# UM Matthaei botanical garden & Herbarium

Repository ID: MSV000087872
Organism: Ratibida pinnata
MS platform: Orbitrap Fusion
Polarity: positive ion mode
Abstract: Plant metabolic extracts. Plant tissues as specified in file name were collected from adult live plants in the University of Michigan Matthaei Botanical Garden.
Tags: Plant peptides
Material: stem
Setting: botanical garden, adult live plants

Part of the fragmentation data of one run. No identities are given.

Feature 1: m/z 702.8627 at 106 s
vs, over 50%: 226.952
s, 15 to 50%: 362.926
m, 4 to 15%: 158.964, 90.977, 294.939
w, up to 4%: 430.914

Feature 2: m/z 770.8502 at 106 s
vs, over 50%: 226.952
s, 15 to 50%: 362.927
m, 4 to 15%: 430.914, 158.964, 294.940, 90.977

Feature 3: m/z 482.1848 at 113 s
vs, over 50%: 140.068
s, 15 to 50%: 335.349
m, 4 to 15%: 335.308, 144.150, 87.878, 82.941

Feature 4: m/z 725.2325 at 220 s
vs, over 50%: 369.122, 387.133
s, 15 to 50%: 267.090
m, 4 to 15%: 369.075

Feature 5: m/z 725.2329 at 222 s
vs, over 50%: 369.122, 387.133
s, 15 to 50%: 267.090
m, 4 to 15%: 387.183
w, up to 4%: 225.080, 309.102

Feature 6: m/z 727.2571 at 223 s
vs, over 50%: 389.148
s, 15 to 50%: 407.159
m, 4 to 15%: 427.103, 457.114, 409.094, 379.082, 245.106, 727.247, 237.029, 389.195, 511.119, 371.136, 481.119, 337.072

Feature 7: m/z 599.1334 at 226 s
vs, over 50%: 513.071, 543.081, 427.103, 441.050, 409.092, 511.123, 531.083
s, 15 to 50%: 529.136, 379.082, 471.060, 391.081, 481.111, 457.111, 453.050

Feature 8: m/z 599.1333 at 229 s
vs, over 50%: 427.103, 543.080, 599.135, 409.092, 441.049, 513.070, 511.125, 471.060, 379.081
s, 15 to 50%: 531.082, 457.113, 481.112, 453.051, 483.059

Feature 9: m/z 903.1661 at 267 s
vs, over 50%: 663.082, 387.039
s, 15 to 50%: 681.090, 369.029, 489.072, 405.050, 429.050, 471.059
m, 4 to 15%: 411.039, 417.048, 399.037, 693.089, 351.019, 783.126

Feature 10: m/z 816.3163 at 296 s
vs, over 50%: 428.106, 427.103, 696.157, 798.186, 744.274, 762.277, 726.266, 780.304, 654.152, 410.095
s, 15 to 50%: 409.091, 642.241, 720.164, 714.261

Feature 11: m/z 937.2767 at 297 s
vs, over 50%: 177.055, 427.103, 409.092
s, 15 to 50%: 325.107, 325.070, 175.039, 379.081, 391.081, 355.081, 201.055
m, 4 to 15%: 145.028, 149.060, 337.070, 337.108

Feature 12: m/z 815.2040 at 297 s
vs, over 50%: 815.197, 695.156, 427.102, 653.150
s, 15 to 50%: 797.185, 409.092, 743.271, 761.277, 677.149, 725.263, 719.159
m, 4 to 15%: 779.174, 779.289, 665.151

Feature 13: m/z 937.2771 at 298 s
vs, over 50%: 177.055, 427.102, 409.092, 325.107
s, 15 to 50%: 379.081, 325.070, 391.082, 175.039, 201.055
m, 4 to 15%: 355.080, 337.070, 145.028, 149.060, 355.114

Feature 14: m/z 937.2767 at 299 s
vs, over 50%: 177.055, 427.103, 409.092, 325.107
s, 15 to 50%: 379.080, 325.070, 391.081, 175.039, 201.054, 355.081, 149.060
m, 4 to 15%: 337.070, 337.108, 355.119

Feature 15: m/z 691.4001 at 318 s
vs, over 50%: 691.398
m, 4 to 15%: 513.355, 511.342, 335.349
w, up to 4%: 682.963, 630.303, 610.982, 386.264, 60.083, 108.021, 81.082

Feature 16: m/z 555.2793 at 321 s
vs, over 50%: 555.272, 333.079
s, 15 to 50%: 335.095
w, up to 4%: 471.222

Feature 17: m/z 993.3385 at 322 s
vs, over 50%: 993.337
s, 15 to 50%: 201.037
m, 4 to 15%: 175.037, 379.098, 637.222, 219.061, 781.649, 533.164, 610.720, 629.962, 281.315, 94.120, 113.022

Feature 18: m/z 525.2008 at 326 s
vs, over 50%: 319.158, 244.997, 173.012
s, 15 to 50%: 277.148, 361.168, 337.169, 191.023, 158.997, 201.007, 219.018, 481.245
m, 4 to 15%: 263.008, 177.007, 289.053

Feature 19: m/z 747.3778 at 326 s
vs, over 50%: 747.377
s, 15 to 50%: 487.220, 409.093
m, 4 to 15%: 427.102, 325.070, 501.234, 379.082, 391.082
w, up to 4%: 344.813, 215.826, 159.886, 73.029

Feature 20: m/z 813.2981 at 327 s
vs, over 50%: 427.102, 409.092
s, 15 to 50%: 391.082, 379.081, 325.071, 337.070, 355.082, 675.245
m, 4 to 15%: 185.133, 231.138, 349.071, 307.060, 361.070, 213.127

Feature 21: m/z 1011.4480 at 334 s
vs, over 50%: 457.211, 499.222
s, 15 to 50%: 525.201, 481.211, 439.200
m, 4 to 15%: 541.233, 475.222, 543.209
w, up to 4%: 522.235, 480.225, 923.467, 881.469

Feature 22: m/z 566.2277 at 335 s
vs, over 50%: 457.211
s, 15 to 50%: 499.222, 439.200
m, 4 to 15%: 481.211, 525.201
w, up to 4%: 480.229, 475.222

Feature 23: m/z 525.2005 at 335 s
vs, over 50%: 457.211
s, 15 to 50%: 289.052, 439.201, 499.219, 481.235
m, 4 to 15%: 347.256, 345.239, 237.028, 203.053, 307.315, 99.081, 259.204, 222.252, 201.008

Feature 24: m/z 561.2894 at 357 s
vs, over 50%: 561.288
s, 15 to 50%: 487.215
m, 4 to 15%: 83.050
w, up to 4%: 55.055, 320.870, 251.055, 399.234, 315.668, 79.052

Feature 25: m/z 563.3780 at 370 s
vs, over 50%: 207.099, 177.089, 253.141
s, 15 to 50%: 223.130, 329.194, 283.152
m, 4 to 15%: 193.119, 369.226
w, up to 4%: 522.513, 299.182, 333.216, 85.077, 257.309, 59.050

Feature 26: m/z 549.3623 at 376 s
vs, over 50%: 207.099, 177.089, 253.141
s, 15 to 50%: 163.073, 223.131, 239.125, 335.410
m, 4 to 15%: 283.152, 269.135, 193.120, 315.177, 179.106, 222.278, 209.114

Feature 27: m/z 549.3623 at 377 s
vs, over 50%: 177.089, 207.099, 253.141
s, 15 to 50%: 223.130, 335.385, 239.125, 163.073, 315.179, 269.136
m, 4 to 15%: 335.341, 251.125, 343.654, 424.413, 283.151

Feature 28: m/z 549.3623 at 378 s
vs, over 50%: 177.088, 207.099, 253.141, 223.130
s, 15 to 50%: 163.073, 239.125
m, 4 to 15%: 209.115, 335.392, 269.136, 315.177, 179.104, 251.125, 193.120, 421.712

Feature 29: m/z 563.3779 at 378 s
vs, over 50%: 177.088, 207.099, 253.141, 223.130
s, 15 to 50%: 329.193, 283.152
m, 4 to 15%: 193.120, 299.184, 369.225, 131.107

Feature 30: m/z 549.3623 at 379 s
vs, over 50%: 177.089, 207.099, 253.141, 223.130
s, 15 to 50%: 163.073, 239.125, 209.115, 269.135, 283.152
m, 4 to 15%: 193.120, 315.177, 179.104, 499.381, 131.107
